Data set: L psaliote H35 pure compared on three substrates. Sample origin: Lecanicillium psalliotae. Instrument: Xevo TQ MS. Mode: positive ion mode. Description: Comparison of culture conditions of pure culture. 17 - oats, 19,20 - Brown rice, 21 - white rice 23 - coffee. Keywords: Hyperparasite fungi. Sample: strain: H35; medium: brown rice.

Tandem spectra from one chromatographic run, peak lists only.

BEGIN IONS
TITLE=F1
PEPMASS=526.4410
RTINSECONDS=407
89.061 100
90.064 16
133.087 76
142.085 12
175.102 12
177.114 64
183.102 11
239.152 15
273.113 10
283.172 16
327.190 43
327.205 71
425.232 11
479.374 13
484.336 10
484.359 11
497.324 21
524.606 13
END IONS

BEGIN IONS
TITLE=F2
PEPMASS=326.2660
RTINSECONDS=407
135.080 69
165.096 39
174.864 34
198.134 59
201.887 28
206.860 32
215.893 99
237.094 72
243.879 91
243.893 90
244.889 49
245.880 85
265.256 29
274.182 40
277.222 32
296.302 33
308.291 100
309.277 35
END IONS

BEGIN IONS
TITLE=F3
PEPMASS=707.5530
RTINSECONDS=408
95.092 9
282.056 13
329.249 10
340.322 13
342.258 26
437.250 8
705.211 11
705.523 100
END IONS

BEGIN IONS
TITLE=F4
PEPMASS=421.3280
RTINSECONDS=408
95.087 29
119.089 18
121.107 24
135.120 25
137.099 25
158.103 18
159.111 25
165.094 100
171.122 28
173.131 21
201.150 19
201.171 31
203.106 23
211.150 18
215.183 24
386.293 19
403.334 26
407.343 20
END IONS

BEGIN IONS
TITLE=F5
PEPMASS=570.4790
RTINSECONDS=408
89.062 46
111.119 12
133.087 100
134.099 20
177.108 18
177.118 20
213.165 7
222.155 7
231.140 10
239.147 9
371.229 58
387.323 9
405.254 10
457.248 7
473.359 10
506.354 7
527.227 8
555.437 14
END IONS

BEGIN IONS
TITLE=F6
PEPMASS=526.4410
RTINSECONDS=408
89.061 69
95.085 8
133.086 100
177.111 19
182.958 12
283.180 26
283.269 11
285.182 9
308.077 8
312.234 9
321.194 8
327.199 47
479.326 10
484.355 59
485.337 11
486.369 7
509.390 14
512.520 9
END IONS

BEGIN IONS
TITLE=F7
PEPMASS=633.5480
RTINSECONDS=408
81.068 86
135.044 63
142.132 59
145.026 59
145.104 59
146.029 73
175.149 88
177.054 88
181.121 59
243.217 58
261.223 100
263.239 79
279.231 65
317.252 89
335.232 81
337.277 63
353.230 100
593.414 59
END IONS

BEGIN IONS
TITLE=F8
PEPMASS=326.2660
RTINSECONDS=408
98.959 24
107.088 19
109.065 10
117.964 10
137.139 13
151.072 13
213.167 19
215.887 100
217.883 28
220.855 9
232.170 11
243.884 90
244.883 10
245.876 29
267.173 14
284.296 24
289.180 9
309.280 12
END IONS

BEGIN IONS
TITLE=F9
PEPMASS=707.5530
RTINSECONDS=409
163.037 26
199.138 26
345.014 42
351.246 87
408.278 15
438.285 14
458.277 27
659.513 15
676.447 13
691.396 44
705.502 78
705.531 100
END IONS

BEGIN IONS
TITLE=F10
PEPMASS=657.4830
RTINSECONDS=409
89.058 100
133.089 51
134.095 27
171.104 25
176.100 22
177.108 36
263.084 35
293.209 17
331.231 22
351.243 19
353.281 20
358.276 25
371.232 28
405.084 23
413.346 30
459.277 77
468.366 17
625.333 20
END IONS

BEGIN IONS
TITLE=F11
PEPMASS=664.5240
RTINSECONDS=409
184.074 100
208.143 27
245.226 13
261.218 10
278.215 9
279.233 31
293.199 25
334.147 8
337.269 11
353.255 7
353.277 15
478.359 14
531.390 7
575.379 9
608.390 11
615.497 10
631.508 10
633.519 16
END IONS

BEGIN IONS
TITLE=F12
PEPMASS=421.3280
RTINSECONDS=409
119.094 16
135.118 20
147.117 15
149.088 19
164.084 19
165.091 100
173.136 15
175.109 15
175.149 18
187.149 23
189.165 20
203.105 44
205.121 20
243.176 18
354.251 17
375.314 19
394.341 19
403.330 16
END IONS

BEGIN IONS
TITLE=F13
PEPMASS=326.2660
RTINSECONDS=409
98.965 36
174.864 14
175.114 14
199.893 35
202.859 26
204.854 22
215.889 100
216.896 37
217.888 37
227.175 17
243.889 53
243.986 16
244.171 47
244.881 52
245.872 40
245.888 34
247.885 17
262.244 16
END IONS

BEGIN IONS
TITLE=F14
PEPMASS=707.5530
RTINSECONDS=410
300.235 9
319.202 40
319.232 37
321.243 23
331.245 11
351.247 33
351.261 8
352.252 24
355.266 13
381.255 10
407.267 9
408.282 19
409.283 11
503.257 11
539.255 11
703.957 13
705.523 100
705.559 11
END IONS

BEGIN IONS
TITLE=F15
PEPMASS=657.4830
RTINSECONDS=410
87.046 26
133.084 100
162.070 26
263.240 29
296.972 25
312.257 25
323.213 57
327.205 39
354.166 27
377.221 25
413.319 32
438.146 57
445.243 34
459.288 65
463.370 47
530.257 26
618.302 29
619.399 32
END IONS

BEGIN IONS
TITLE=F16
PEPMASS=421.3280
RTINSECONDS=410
125.056 6
135.115 16
137.093 6
157.106 7
164.087 15
165.092 100
166.098 9
177.097 6
189.097 11
203.109 28
205.122 38
213.161 7
217.121 8
231.140 7
232.146 9
245.150 6
251.179 6
318.201 7
END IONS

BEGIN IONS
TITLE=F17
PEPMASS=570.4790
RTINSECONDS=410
79.052 24
89.062 30
109.099 20
132.091 15
133.086 100
159.160 15
177.121 47
275.131 18
293.205 18
367.261 16
371.222 37
372.234 20
473.298 18
510.392 24
518.232 27
535.415 16
553.422 17
555.444 24
END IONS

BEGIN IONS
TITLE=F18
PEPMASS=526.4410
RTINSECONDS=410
89.060 63
133.089 100
133.178 18
177.111 73
211.178 15
283.169 12
306.271 15
312.237 18
324.231 10
327.202 13
328.205 41
425.304 12
485.335 38
485.357 14
486.362 12
495.357 13
510.383 12
511.360 17
END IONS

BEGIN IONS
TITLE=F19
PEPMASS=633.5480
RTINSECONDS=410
127.111 20
135.117 25
138.103 21
147.119 41
163.038 100
164.045 23
164.117 23
165.167 22
206.153 27
279.235 27
337.275 27
337.286 60
339.305 30
355.291 34
600.500 62
614.481 47
614.953 33
616.479 20
END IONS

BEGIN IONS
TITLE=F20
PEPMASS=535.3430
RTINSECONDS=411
94.074 2
97.100 9
107.087 3
183.107 2
245.185 4
280.245 4
282.293 2
318.945 3
334.247 3
362.162 3
408.781 6
479.332 6
496.347 3
497.237 60
497.318 5
498.249 11
516.477 3
535.335 100
END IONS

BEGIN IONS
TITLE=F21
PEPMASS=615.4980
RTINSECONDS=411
147.123 54
177.057 92
261.218 57
336.253 64
337.266 53
542.378 100
544.423 61
597.474 63
599.501 78
600.380 62
END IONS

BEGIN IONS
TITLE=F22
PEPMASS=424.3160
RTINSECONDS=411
109.102 10
119.087 5
135.114 9
137.098 9
164.084 13
165.091 100
166.090 6
166.099 8
203.106 34
204.113 12
205.122 33
206.122 9
217.121 6
220.145 9
229.185 5
231.142 5
232.143 5
288.209 7
END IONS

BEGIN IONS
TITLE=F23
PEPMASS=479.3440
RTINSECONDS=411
71.083 1
133.079 1
133.091 1
283.165 2
315.233 1
327.230 1
329.241 2
399.261 1
435.227 1
437.311 1
439.327 1
441.291 1
448.263 1
461.332 1
462.351 1
463.341 1
479.348 100
END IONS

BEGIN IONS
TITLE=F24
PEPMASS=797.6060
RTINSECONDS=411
140.073 8
412.285 5
459.215 4
467.549 5
480.303 5
496.406 6
519.292 100
520.295 26
647.503 5
737.486 5
768.502 7
795.513 6
797.599 6
END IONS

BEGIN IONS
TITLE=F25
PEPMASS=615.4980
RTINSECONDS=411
133.101 84
261.221 66
337.269 90
541.393 60
542.386 100
596.473 99
597.472 86
599.499 59
612.972 62
END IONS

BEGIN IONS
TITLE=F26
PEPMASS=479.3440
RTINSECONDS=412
89.062 1
133.083 1
185.102 1
229.157 1
283.178 1
329.242 1
330.243 1
351.259 1
379.262 1
397.311 1
441.288 1
447.255 1
462.343 1
464.350 1
479.349 100
END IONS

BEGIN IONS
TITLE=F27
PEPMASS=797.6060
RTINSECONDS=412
95.089 21
121.105 26
139.010 21
151.044 17
251.210 16
339.285 25
355.297 45
415.315 14
485.210 26
519.279 32
519.304 100
520.302 28
521.274 15
594.371 14
735.444 32
756.494 54
759.590 13
780.659 16
END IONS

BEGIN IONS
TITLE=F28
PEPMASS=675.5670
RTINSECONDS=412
328.180 38
335.252 44
337.265 35
339.246 100
378.303 30
395.276 52
616.494 44
END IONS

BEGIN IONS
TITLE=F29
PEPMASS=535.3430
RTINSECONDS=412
254.140 33
262.264 41
282.287 62
300.172 35
363.784 99
371.182 68
423.233 33
453.785 43
477.334 38
494.571 45
495.121 55
495.295 88
495.352 100
496.285 93
497.240 42
497.322 63
520.378 41
521.390 51
END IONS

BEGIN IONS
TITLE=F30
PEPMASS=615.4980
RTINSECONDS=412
81.070 76
89.060 53
93.071 40
145.100 43
149.119 56
161.131 53
163.148 40
259.210 53
319.230 38
335.219 39
335.252 100
337.279 65
522.430 47
542.383 94
561.540 39
596.466 70
613.484 45
END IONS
